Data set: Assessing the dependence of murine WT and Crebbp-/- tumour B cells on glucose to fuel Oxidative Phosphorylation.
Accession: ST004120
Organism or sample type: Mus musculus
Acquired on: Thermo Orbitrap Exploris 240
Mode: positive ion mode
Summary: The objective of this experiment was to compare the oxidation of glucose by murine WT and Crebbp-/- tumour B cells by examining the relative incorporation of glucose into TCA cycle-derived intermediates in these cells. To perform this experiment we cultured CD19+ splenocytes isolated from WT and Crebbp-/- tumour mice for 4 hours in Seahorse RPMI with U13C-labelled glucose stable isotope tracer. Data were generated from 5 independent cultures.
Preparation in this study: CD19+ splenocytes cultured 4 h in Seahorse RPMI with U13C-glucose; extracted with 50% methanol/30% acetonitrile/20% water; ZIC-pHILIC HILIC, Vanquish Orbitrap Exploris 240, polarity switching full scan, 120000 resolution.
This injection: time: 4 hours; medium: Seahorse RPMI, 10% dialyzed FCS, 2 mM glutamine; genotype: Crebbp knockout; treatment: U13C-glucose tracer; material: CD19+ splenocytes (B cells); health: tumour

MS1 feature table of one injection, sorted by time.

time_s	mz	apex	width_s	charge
157	203.139	3.1e5	3	-
157	261.121	3.0e5	4	-
157	198.112	2.9e5	4	-
157	324.144	2.6e5	3	-
157	258.170	2.5e5	6	-
157	316.285	2.4e5	3	-
157	225.123	2.3e5	4	-
157	170.118	2.2e5	3	-
157	83.060	2.1e5	31	-
157	202.107	2.1e5	6	-
157	392.192	2.1e5	5	-
157	226.107	2.1e5	5	-
157	126.091	2.1e5	5	-
157	288.217	2.1e5	3	-
157	210.112	1.9e5	6	-
157	180.102	1.9e5	6	-
157	224.128	1.9e5	5	-
157	286.201	1.9e5	6	-
157	311.197	1.8e5	3	-
157	399.213	1.8e5	6	-
157	229.155	1.7e5	6	-
157	207.065	1.7e5	3	-
157	169.097	1.7e5	3	-
157	420.169	1.7e5	3	-
157	284.295	1.6e5	6	-
157	120.066	1.6e5	9	-
157	112.076	1.6e5	6	-
157	242.139	1.5e5	3	-
157	196.097	1.5e5	4	-
157	125.071	1.5e5	6	-
157	286.311	1.5e5	4	-
157	295.165	1.4e5	6	-
157	227.139	1.4e5	6	-
157	219.174	1.4e5	4	-
157	240.123	1.4e5	6	-
157	422.185	1.3e5	8	-
157	182.118	1.2e5	6	-
157	166.086	1.2e5	6	-
157	142.086	1.1e5	14	-
157	281.150	1.1e5	5	-
